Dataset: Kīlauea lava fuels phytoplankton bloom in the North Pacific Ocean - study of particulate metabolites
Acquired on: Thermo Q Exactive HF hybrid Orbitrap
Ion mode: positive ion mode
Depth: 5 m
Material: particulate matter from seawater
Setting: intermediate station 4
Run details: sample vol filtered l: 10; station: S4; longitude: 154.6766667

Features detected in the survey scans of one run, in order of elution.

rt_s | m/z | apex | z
814 | 131.035 | 4.5e4 | -
815 | 197.020 | 4.1e4 | -
819 | 235.869 | 6.6e4 | -
819 | 105.045 | 1.1e5 | -
821 | 111.021 | 3.7e5 | -
821 | 104.037 | 5.9e4 | -
822 | 199.988 | 2.4e5 | -
822 | 124.041 | 6.8e4 | -
823 | 111.021 | 3.4e5 | -
823 | 91.030 | 1.3e5 | -
823 | 131.035 | 3.9e4 | -
823 | 222.609 | 4.3e4 | -
824 | 197.020 | 3.6e4 | -
824 | 144.996 | 3.6e4 | -
824 | 111.021 | 3.7e5 | -
825 | 91.030 | 1.2e5 | -
825 | 188.563 | 6.0e4 | -
825 | 214.943 | 3.6e5 | -
826 | 111.522 | 4.1e4 | -
826 | 95.049 | 5.0e4 | -
827 | 111.021 | 4.0e5 | -
828 | 95.050 | 5.5e4 | -
828 | 289.833 | 8.5e4 | -
828 | 494.320 | 8.4e4 | 1
828 | 477.293 | 1.0e5 | 1
830 | 91.030 | 1.4e5 | -
831 | 103.956 | 2.6e5 | -
834 | 531.408 | 8.0e4 | 1
834 | 197.020 | 4.0e4 | -
835 | 124.041 | 7.3e4 | -
835 | 91.030 | 1.3e5 | -
836 | 95.061 | 7.0e4 | -
836 | 172.153 | 5.4e4 | -
836 | 91.030 | 1.4e5 | -
836 | 198.185 | 5.5e4 | -
836 | 182.027 | 4.1e4 | -
837 | 111.021 | 3.8e5 | -
837 | 291.830 | 1.1e5 | -
838 | 222.610 | 4.4e4 | -
838 | 197.020 | 3.7e4 | -
839 | 91.030 | 1.3e5 | -
840 | 156.991 | 9.0e4 | -
840 | 131.035 | 3.8e4 | -
841 | 199.054 | 4.7e4 | -
841 | 103.956 | 2.5e5 | -
842 | 111.021 | 4.1e5 | -
842 | 156.991 | 9.7e4 | -
842 | 124.041 | 7.8e4 | -
842 | 95.050 | 6.8e4 | -
842 | 111.522 | 4.0e4 | -
843 | 105.045 | 1.2e5 | -
843 | 132.056 | 3.8e4 | -
843 | 91.030 | 1.3e5 | -
844 | 509.505 | 7.6e4 | 1
844 | 233.872 | 1.9e5 | -
845 | 291.933 | 4.4e4 | -
846 | 91.030 | 1.3e5 | -
848 | 124.041 | 7.7e4 | -
848 | 537.536 | 6.0e4 | -
850 | 222.611 | 3.7e4 | -
850 | 231.875 | 1.9e5 | -
853 | 111.021 | 3.8e5 | -
853 | 91.030 | 1.4e5 | -
855 | 91.030 | 1.2e5 | -
856 | 111.021 | 3.3e5 | -
858 | 536.166 | 2.2e5 | 1
858 | 103.956 | 2.5e5 | -
858 | 91.030 | 1.3e5 | -
860 | 111.021 | 3.9e5 | -
862 | 111.021 | 4.0e5 | -
863 | 91.030 | 1.4e5 | -
864 | 111.522 | 4.0e4 | -
865 | 91.030 | 1.4e5 | -
865 | 111.021 | 3.8e5 | -
866 | 222.610 | 3.8e4 | -
866 | 559.518 | 9.9e4 | 1
866 | 124.043 | 6.8e4 | -
867 | 582.594 | 6.1e4 | 1
867 | 547.400 | 4.3e4 | -
869 | 111.021 | 3.9e5 | -
869 | 91.030 | 1.3e5 | -
869 | 565.567 | 5.5e4 | 1
870 | 105.045 | 1.2e5 | -
870 | 111.021 | 3.5e5 | -
871 | 91.030 | 1.3e5 | -
874 | 91.030 | 1.3e5 | -
875 | 111.021 | 3.9e5 | -
876 | 91.030 | 1.4e5 | -
877 | 111.522 | 3.6e4 | -
878 | 520.436 | 6.5e4 | 1
879 | 103.956 | 2.6e5 | -
879 | 105.045 | 1.1e5 | -
879 | 512.504 | 6.7e4 | -
880 | 105.045 | 1.1e5 | -
881 | 91.030 | 1.3e5 | -
882 | 293.827 | 5.6e4 | -
883 | 222.610 | 3.8e4 | -
883 | 111.021 | 4.4e5 | -
883 | 132.531 | 1.6e5 | -
883 | 95.050 | 4.8e4 | -
884 | 172.956 | 3.1e5 | 1
884 | 205.017 | 2.5e5 | 1
884 | 215.980 | 2.4e5 | -
884 | 196.048 | 6.4e4 | -
884 | 131.534 | 4.0e5 | -
884 | 215.983 | 7.8e4 | -
885 | 181.014 | 1.1e5 | -
885 | 144.968 | 3.5e4 | -
886 | 105.045 | 1.1e5 | -
886 | 610.185 | 7.9e4 | 1
886 | 111.522 | 5.6e4 | -
886 | 111.021 | 4.2e5 | -
886 | 144.138 | 7.4e4 | -
886 | 131.035 | 5.0e4 | -
887 | 124.043 | 5.9e4 | -
888 | 587.549 | 9.1e4 | 1
888 | 111.021 | 4.5e5 | -
888 | 610.625 | 4.5e4 | 1
888 | 186.185 | 4.7e4 | -
889 | 105.045 | 1.1e5 | -
890 | 349.789 | 4.8e4 | -
890 | 310.862 | 3.9e4 | -
891 | 308.763 | 4.6e4 | -
892 | 91.030 | 1.3e5 | -
893 | 222.612 | 3.6e4 | -
894 | 92.037 | 4.5e5 | -
894 | 94.547 | 1.5e5 | -
895 | 680.480 | 2.9e5 | 1
895 | 708.512 | 1.8e5 | 1
895 | 91.030 | 1.3e5 | -
895 | 685.436 | 4.0e4 | 1
895 | 111.021 | 3.2e5 | -
896 | 91.030 | 1.4e5 | -
896 | 105.045 | 1.1e5 | -
898 | 111.021 | 3.1e5 | -
900 | 91.030 | 1.3e5 | -
900 | 105.045 | 1.0e5 | -
902 | 91.030 | 1.2e5 | -
904 | 144.996 | 3.6e4 | -
904 | 105.045 | 1.1e5 | -
904 | 91.030 | 1.2e5 | -
906 | 105.045 | 1.0e5 | -
906 | 111.021 | 2.8e5 | -
907 | 593.598 | 2.3e5 | 1
909 | 91.030 | 1.2e5 | -
910 | 105.045 | 1.3e5 | -
910 | 91.030 | 1.2e5 | -
911 | 111.021 | 2.8e5 | -
912 | 407.748 | 4.0e4 | -
912 | 164.921 | 6.8e4 | -
913 | 95.044 | 2.7e5 | -
914 | 540.535 | 5.8e4 | -
915 | 91.030 | 1.3e5 | -
917 | 183.034 | 4.4e4 | -
919 | 105.045 | 1.1e5 | -
919 | 184.030 | 1.3e5 | -
919 | 91.030 | 1.2e5 | -
920 | 750.407 | 6.8e4 | 1
920 | 111.021 | 3.0e5 | -
922 | 144.997 | 3.6e4 | -
924 | 106.053 | 5.2e4 | -
929 | 111.021 | 2.6e5 | -
929 | 105.045 | 1.1e5 | -
931 | 144.968 | 3.6e4 | -
934 | 105.045 | 1.1e5 | -
937 | 338.050 | 5.5e4 | -
938 | 105.045 | 1.0e5 | -
939 | 144.969 | 3.8e4 | -
939 | 91.030 | 1.3e5 | -
939 | 105.045 | 1.0e5 | -
941 | 711.070 | 1.3e5 | -
942 | 105.045 | 1.1e5 | -
945 | 714.028 | 4.9e4 | -
947 | 105.045 | 9.8e4 | -
949 | 105.045 | 1.1e5 | -
949 | 115.060 | 3.7e4 | -
949 | 111.021 | 2.2e5 | -
949 | 144.996 | 3.7e4 | -
953 | 105.045 | 1.1e5 | -
954 | 343.006 | 5.9e4 | -
955 | 248.170 | 4.1e4 | -
956 | 152.057 | 5.8e4 | -
956 | 105.045 | 1.0e5 | -
956 | 314.779 | 3.8e4 | -
957 | 720.020 | 8.1e4 | -
957 | 275.853 | 5.7e4 | -
958 | 273.856 | 4.4e4 | -
958 | 144.996 | 3.8e4 | -
958 | 292.785 | 3.7e4 | -
959 | 115.060 | 3.8e4 | -
968 | 105.045 | 9.9e4 | -
970 | 105.045 | 9.3e4 | -
973 | 709.073 | 8.1e4 | -
973 | 713.067 | 1.6e5 | -
973 | 715.064 | 1.3e5 | -
973 | 717.061 | 7.3e4 | -
973 | 716.026 | 9.2e4 | -
974 | 118.123 | 6.3e4 | -
975 | 216.096 | 4.8e4 | -
976 | 105.045 | 1.0e5 | -
977 | 719.058 | 3.6e4 | -
977 | 123.046 | 3.9e4 | -
978 | 297.936 | 5.4e4 | -
979 | 105.045 | 9.6e4 | -
980 | 194.010 | 1.0e5 | -
981 | 115.059 | 4.6e4 | -
981 | 105.045 | 9.4e4 | -
984 | 182.033 | 3.1e5 | -
985 | 341.009 | 3.6e4 | -
987 | 105.045 | 9.2e4 | -
988 | 105.045 | 9.4e4 | -
988 | 144.968 | 3.5e4 | -
991 | 114.559 | 2.8e5 | -
996 | 354.932 | 5.8e4 | -
996 | 216.096 | 4.9e4 | -
997 | 105.045 | 9.2e4 | -
997 | 196.007 | 7.2e4 | -
998 | 115.557 | 5.4e4 | -
1001 | 144.890 | 3.8e4 | -
1001 | 216.096 | 4.3e4 | -
1004 | 144.996 | 3.7e4 | -
1012 | 217.894 | 6.3e4 | -
1014 | 198.965 | 9.7e4 | -
1016 | 144.968 | 4.0e4 | -
1018 | 215.897 | 5.6e4 | -
1018 | 104.107 | 1.7e5 | -
1018 | 200.962 | 7.0e4 | -
1043 | 110.522 | 5.6e4 | -
1044 | 281.958 | 4.0e4 | -
1048 | 169.089 | 3.9e4 | -
1049 | 110.522 | 3.9e4 | -
1060 | 250.988 | 6.9e4 | -
1060 | 187.126 | 8.0e4 | -
1060 | 179.064 | 4.6e4 | -
1060 | 171.149 | 5.6e5 | -
1060 | 101.079 | 5.0e4 | -
1060 | 110.522 | 3.7e4 | -
1061 | 140.143 | 4.1e4 | -
1062 | 158.154 | 8.8e4 | -
1062 | 110.522 | 3.6e4 | -
1064 | 340.047 | 4.4e4 | -
1064 | 136.022 | 1.5e5 | 1
1065 | 144.996 | 4.2e4 | -
1067 | 718.023 | 1.1e5 | -
1067 | 196.865 | 5.6e4 | -
1067 | 138.906 | 5.5e4 | -
1067 | 724.975 | 4.3e4 | -
1067 | 309.131 | 4.3e4 | -
1067 | 256.821 | 3.6e4 | -
1068 | 170.096 | 2.3e5 | 1
1068 | 180.873 | 1.2e5 | -
1068 | 94.547 | 6.0e4 | -
1068 | 96.922 | 5.4e4 | -
1068 | 173.067 | 3.7e4 | -
1068 | 199.181 | 9.3e4 | -
1070 | 262.926 | 6.1e4 | -
1071 | 296.790 | 7.4e4 | -
1072 | 722.978 | 5.3e4 | -
1072 | 110.522 | 3.8e4 | -
1072 | 198.862 | 5.2e4 | -
1073 | 720.981 | 4.7e4 | -
1073 | 221.900 | 2.2e5 | -
1073 | 223.897 | 7.1e4 | -
1074 | 190.902 | 6.7e4 | -
1074 | 722.017 | 4.9e4 | -
1074 | 162.907 | 7.5e4 | -
1076 | 398.713 | 4.9e4 | -
1076 | 203.934 | 6.1e4 | -
1076 | 365.136 | 5.7e4 | 1
1076 | 110.522 | 3.6e4 | -
1077 | 200.147 | 5.2e5 | 1
1077 | 103.956 | 3.5e5 | -
1077 | 425.287 | 1.3e5 | 1
1077 | 225.196 | 6.7e4 | 1
1077 | 218.157 | 5.0e4 | -
1077 | 173.078 | 4.0e4 | -
1077 | 217.105 | 7.0e4 | -
1077 | 174.128 | 5.3e4 | -
1077 | 306.819 | 3.9e4 | -
1079 | 155.154 | 2.0e5 | -
1079 | 196.181 | 2.0e5 | -
1079 | 167.101 | 1.1e5 | -
